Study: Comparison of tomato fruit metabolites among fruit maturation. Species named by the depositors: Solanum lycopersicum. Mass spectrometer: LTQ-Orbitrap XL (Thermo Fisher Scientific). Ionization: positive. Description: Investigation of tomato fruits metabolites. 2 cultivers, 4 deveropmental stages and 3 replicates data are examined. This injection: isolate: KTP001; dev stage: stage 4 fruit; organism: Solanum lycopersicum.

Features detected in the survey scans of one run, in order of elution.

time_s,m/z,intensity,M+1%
574,102.091,1.1e6,-
580,376.160,3.7e6,17
580,102.091,1.2e6,-
580,197.081,5.3e5,-
589,102.091,1.2e6,-
589,130.050,7.4e5,-
593,195.088,5.0e5,9
600,163.039,7.1e5,-
600,130.050,6.8e5,-
603,102.091,1.0e6,-
603,209.117,4.0e5,16
612,582.239,4.7e5,24
615,420.186,1.4e6,21
616,626.229,1.3e6,26
618,130.050,6.9e5,-
620,355.102,2.7e6,17
620,102.091,1.2e6,-
620,163.039,9.2e5,-
627,130.050,6.0e5,-
634,102.091,1.2e6,-
636,171.149,3.7e5,-
636,354.176,3.6e5,21
639,130.050,6.5e5,-
657,464.213,1.6e6,20
661,362.181,6.9e5,19
673,387.201,5.3e5,20
673,177.167,4.8e5,21
674,168.654,5.7e5,19
680,102.091,1.3e6,-
680,400.218,6.0e5,16
683,102.091,1.0e6,-
687,130.050,6.6e5,-
687,227.128,3.7e5,16
691,464.213,1.0e6,21
693,684.235,6.0e5,32
705,102.091,1.1e6,-
714,130.050,6.2e5,-
716,102.091,1.1e6,-
716,596.255,3.7e5,28
733,130.050,6.6e5,-
739,219.149,4.1e6,14
739,773.213,7.1e5,35
742,102.091,1.3e6,-
742,307.176,1.2e6,18
742,536.197,8.7e5,23
745,102.091,1.0e6,-
748,712.229,7.8e5,31
757,130.050,6.3e5,-
762,668.240,1.4e6,30
764,434.202,1.1e6,21
769,102.091,1.2e6,-
769,130.050,6.9e5,-
789,102.091,1.3e6,-
789,130.050,6.3e5,-
796,474.176,6.2e5,24
803,130.050,5.8e5,-
807,321.192,6.8e5,15
814,102.091,1.1e6,-
816,130.050,6.0e5,-
828,102.091,1.2e6,-
836,130.050,6.6e5,-
857,682.255,1.1e6,27
866,102.091,1.2e6,-
868,130.050,5.7e5,-
873,550.213,6.6e5,28
879,102.091,1.2e6,-
884,291.097,9.7e5,14
896,189.127,9.1e5,11
896,361.149,4.0e5,19
898,490.228,9.2e5,24
898,225.148,4.0e5,14
900,420.223,3.9e5,22
902,130.050,6.5e5,-
904,102.091,1.2e6,-
911,473.202,1.0e6,22
917,171.149,4.0e5,-
920,102.091,1.3e6,-
920,268.202,4.9e5,13
924,102.091,1.3e6,-
931,354.176,9.3e5,15
940,102.091,1.2e6,-
949,102.091,1.0e6,-
960,102.091,1.1e6,-
965,130.050,6.4e5,-
967,268.202,1.1e6,14
972,506.223,4.6e5,21
975,130.050,6.4e5,-
981,102.091,1.2e6,-
993,102.091,1.3e6,-
997,695.365,1.1e6,38
999,743.203,2.3e6,34
999,611.161,3.9e5,29
1002,130.050,6.4e5,-
1008,102.091,1.2e6,-
1011,400.244,4.6e5,27
1019,130.050,6.5e5,-
1021,446.181,4.8e5,22
1021,284.128,4.7e5,17
1030,388.160,3.9e5,15
1032,102.091,1.2e6,-
1035,130.050,5.6e5,-
1039,772.448,1.0e6,41
1039,623.315,5.5e5,63
1039,295.102,3.8e5,12
1040,102.091,1.3e6,-
1049,130.050,6.3e5,-
1051,599.197,8.5e5,31
1051,476.191,4.7e5,26
1056,611.160,5.2e6,30
1056,303.050,8.4e5,16
1056,465.103,4.2e5,25
1063,312.123,3.8e5,17
1070,130.050,5.8e5,-
1070,171.149,3.8e5,-
1072,102.091,1.3e6,-
1077,476.191,1.3e6,27
1077,102.091,1.1e6,-
1077,314.139,8.6e5,20
1089,102.091,1.4e6,-
1089,130.050,5.6e5,-
1098,130.050,6.2e5,-
1106,102.091,1.2e6,-
1109,102.091,1.4e6,-
1135,130.050,5.8e5,-
1137,102.091,1.1e6,-
1140,102.091,1.3e6,-
1140,814.458,7.9e5,45
1142,644.320,4.9e5,54
1155,790.459,9.7e5,47
1155,632.320,7.4e5,59
1155,295.102,4.8e5,12
1159,102.091,1.2e6,-
1159,130.050,5.8e5,-
1185,102.091,1.4e6,-
1185,130.050,6.8e5,-
1201,102.091,1.3e6,-
1202,841.350,1.6e6,43
1204,102.091,1.2e6,-
1215,102.091,1.3e6,-
1224,130.050,5.8e5,-
1230,102.091,1.3e6,-
1235,102.091,1.2e6,-
1248,517.134,3.8e5,28
1251,812.443,1.1e6,42
1251,295.102,6.1e5,11
1251,643.312,4.9e5,65
1259,457.207,5.0e5,24
1271,102.091,1.3e6,-
1275,832.469,9.6e5,45
1275,145.050,4.0e5,-
1277,653.325,7.8e5,65
1277,841.350,5.4e5,39
1280,810.415,3.8e5,71
1282,814.458,1.7e7,47
1282,644.320,8.4e6,62
1282,295.102,6.2e6,12
1282,652.405,3.6e6,37
1282,457.155,3.0e6,19
1282,325.113,2.8e6,13
1282,1270.607,2.0e6,73
1282,163.060,9.7e5,6
1282,554.780,6.0e5,59
1282,145.050,5.4e5,8
1282,1271.108,4.4e5,45
1282,259.081,4.0e5,15
1282,436.856,3.6e5,71
1285,457.207,1.1e6,26
1293,594.400,1.8e6,35
1293,534.291,6.7e5,60
1293,432.347,4.0e5,35
1300,919.251,3.7e5,51
1313,102.091,1.3e6,-
1333,102.091,1.3e6,-
1339,610.395,7.5e5,31
1342,679.297,5.5e5,34
1360,130.050,6.6e5,-
1367,102.091,1.3e6,-
1376,102.091,1.3e6,-
1378,130.050,6.7e5,-
1380,102.091,1.3e6,-
1382,652.406,4.7e5,40
1385,679.297,4.0e6,36
1394,314.139,1.1e6,18
1406,130.050,5.9e5,-
1410,102.091,1.3e6,-
1423,102.091,1.2e6,-
1439,102.091,1.3e6,-
1454,102.091,1.2e6,-
1465,102.091,1.2e6,-
1465,130.050,6.2e5,9
1465,331.205,4.2e5,18
1474,102.091,1.1e6,-
1481,102.091,1.3e6,-
1514,130.050,6.4e5,-
1516,102.091,1.3e6,-
1525,102.091,1.1e6,-
1530,102.091,1.2e6,-
1534,130.050,6.0e5,-
1548,102.091,1.1e6,-
1554,171.149,4.2e5,-
1560,1034.553,1.4e6,55
1560,102.091,1.2e6,-
1560,130.050,6.0e5,-
1562,578.405,1.7e6,34
1563,526.293,7.3e5,53
1563,295.102,6.6e5,10
1568,102.091,1.3e6,-
1573,130.050,6.0e5,-
1579,102.091,1.3e6,-
1592,102.091,1.3e6,-
1615,102.091,1.4e6,-
1615,130.050,5.9e5,-
1626,130.050,5.7e5,-
1637,130.050,5.7e5,-
1644,102.091,1.3e6,-
1657,273.076,8.8e6,17
1658,130.050,6.0e5,-
1664,130.050,5.6e5,-
1666,102.091,1.3e6,-
1682,102.091,1.2e6,-
1698,130.050,5.7e5,-
1725,130.050,6.1e5,-
1738,102.091,1.3e6,-
1742,171.149,3.6e5,-
1743,102.091,1.3e6,-
1749,171.149,4.0e5,-
1751,102.091,1.4e6,-
1752,130.050,5.1e5,-
1767,102.091,1.3e6,-
1767,171.149,4.4e5,-
1779,244.191,4.1e5,15
1785,130.050,6.2e5,-
1787,102.091,1.3e6,-
1803,102.091,1.2e6,-
1816,249.206,1.6e6,13
1819,102.091,1.2e6,-
1832,102.091,1.2e6,-
1839,102.091,1.1e6,-
1852,102.091,1.3e6,-
1856,130.050,6.3e5,-
1869,102.091,1.3e6,-
1885,609.281,1.9e6,35
1885,1093.237,7.2e5,70
1885,1092.987,6.3e5,126
1885,810.415,4.6e5,92
1889,102.091,1.4e6,-
1889,130.050,7.1e5,-
1900,102.091,1.4e6,-
1909,102.091,1.4e6,-
1918,130.050,6.6e5,-
1936,130.050,6.0e5,-
1947,102.091,1.2e6,-
1947,130.050,5.5e5,-
1960,102.091,1.1e6,-
1960,130.050,5.9e5,-
1976,228.196,1.2e6,13
1982,102.091,1.1e6,-
2013,102.091,1.3e6,8
2020,130.050,6.0e5,-
2029,102.091,1.3e6,-
2045,102.091,1.3e6,-
2045,130.050,6.4e5,-
2060,130.050,5.8e5,-
2072,253.086,3.0e6,18
2073,130.050,6.5e5,-
2075,102.091,1.1e6,-
2082,102.091,1.3e6,-
2083,130.050,6.2e5,-
2093,102.091,1.2e6,-
2100,102.091,1.2e6,-
2100,130.050,6.3e5,-
2116,130.050,6.5e5,-
2127,102.091,1.2e6,-
2134,432.238,1.4e6,26
2136,387.180,1.4e6,25
2136,404.207,6.4e5,24
2139,102.091,1.1e6,-
2150,130.050,5.9e5,-
2156,130.050,6.4e5,-
2159,102.091,1.1e6,-
2163,102.091,1.2e6,-
2163,130.050,5.8e5,-
2168,102.091,1.1e6,-
2172,102.091,1.3e6,-
2181,102.091,8.0e5,-
2187,102.091,1.2e6,-
2187,130.050,6.3e5,-
2196,102.091,1.2e6,-
2203,130.050,6.1e5,-
2205,102.091,1.2e6,-
2219,102.091,1.2e6,-
2236,102.091,1.1e6,-
2241,130.050,5.9e5,-
2258,130.050,6.4e5,-
2285,102.091,1.3e6,-
2287,102.091,1.2e6,-
2287,130.050,6.3e5,-
2298,102.091,1.2e6,-
2309,102.091,1.2e6,-
2311,316.285,9.0e5,19
2316,102.091,1.3e6,-
2327,102.091,1.3e6,-
2341,130.050,6.4e5,-
2347,102.091,1.0e6,-
2352,102.091,1.3e6,-
2371,102.091,1.3e6,-
2374,102.091,1.1e6,-
2380,102.091,1.2e6,-
2380,130.050,6.8e5,-
2383,102.091,1.2e6,-
2407,102.091,1.3e6,-
2409,130.050,5.9e5,-
2421,318.300,1.3e6,21
2433,102.091,1.2e6,-
2442,288.253,9.0e5,15
2457,102.091,1.2e6,-
2459,130.050,6.5e5,-
2473,102.091,1.2e6,-
2473,130.050,6.3e5,-
2488,130.050,6.7e5,-
2497,102.091,1.3e6,-
2501,102.091,1.1e6,-
2519,102.091,9.7e5,-
2532,130.050,6.5e5,-
2545,102.091,1.1e6,-
2554,102.091,1.3e6,-
2570,102.091,1.1e6,-
2581,130.050,6.9e5,-
2598,102.091,1.2e6,-
2603,130.050,7.0e5,-
2616,102.091,1.1e6,-
2625,102.091,1.2e6,-
2627,130.050,6.0e5,-
2640,102.091,1.2e6,-
2653,130.050,6.3e5,-
2666,102.091,1.2e6,-
2667,130.050,6.4e5,-
2687,130.050,6.6e5,-
2697,102.091,1.1e6,-
2717,102.091,1.2e6,-
2717,130.050,6.9e5,-
2742,102.091,1.2e6,-
2759,102.091,1.2e6,-
2766,102.091,1.3e6,-
2770,130.050,6.4e5,-
2781,102.091,1.2e6,-
2797,102.091,1.0e6,-
2805,102.091,1.1e6,-
2805,130.050,6.5e5,-
2814,102.091,1.0e6,-
2818,102.091,1.1e6,-
2819,130.050,6.4e5,-
2832,102.091,1.2e6,-
2840,102.091,1.2e6,-
2847,102.091,1.1e6,-
2847,236.184,7.6e5,-
2847,130.050,6.8e5,-
2860,102.091,1.0e6,-
2869,316.285,7.0e5,20
2871,102.091,1.2e6,-
2871,130.050,6.6e5,-
2879,296.258,4.0e5,21
2889,102.091,1.2e6,-
2896,102.091,1.3e6,-
2901,130.050,6.0e5,-
2931,102.091,1.1e6,-
2936,102.091,1.2e6,-
2951,130.050,6.4e5,-
2955,102.091,1.3e6,-
2962,130.050,6.9e5,-
2971,102.091,1.1e6,-
2984,102.091,1.1e6,-
2984,130.050,6.7e5,-
3001,102.091,1.1e6,-
3008,102.091,1.1e6,-
3012,102.091,1.0e6,-
3050,130.050,6.4e5,-
3056,102.091,1.0e6,-
3074,130.050,6.2e5,-
3078,102.091,1.2e6,-
3087,130.050,5.8e5,-
3101,102.091,1.2e6,-
3116,102.091,1.2e6,-
3120,130.050,6.7e5,-
3123,102.091,1.2e6,-
3125,228.232,6.3e5,16
3128,130.050,6.5e5,-
3143,102.091,1.1e6,-
3146,102.091,1.2e6,-
3191,102.091,1.1e6,-
3202,102.091,1.1e6,-
3213,102.091,1.2e6,-
3222,130.050,6.1e5,-
3226,102.091,1.0e6,-
3244,130.050,6.7e5,-
3251,235.180,4.9e6,-
3251,102.091,1.2e6,-
3251,130.050,6.5e5,-
3253,254.248,1.0e6,18
3261,102.091,9.5e5,-
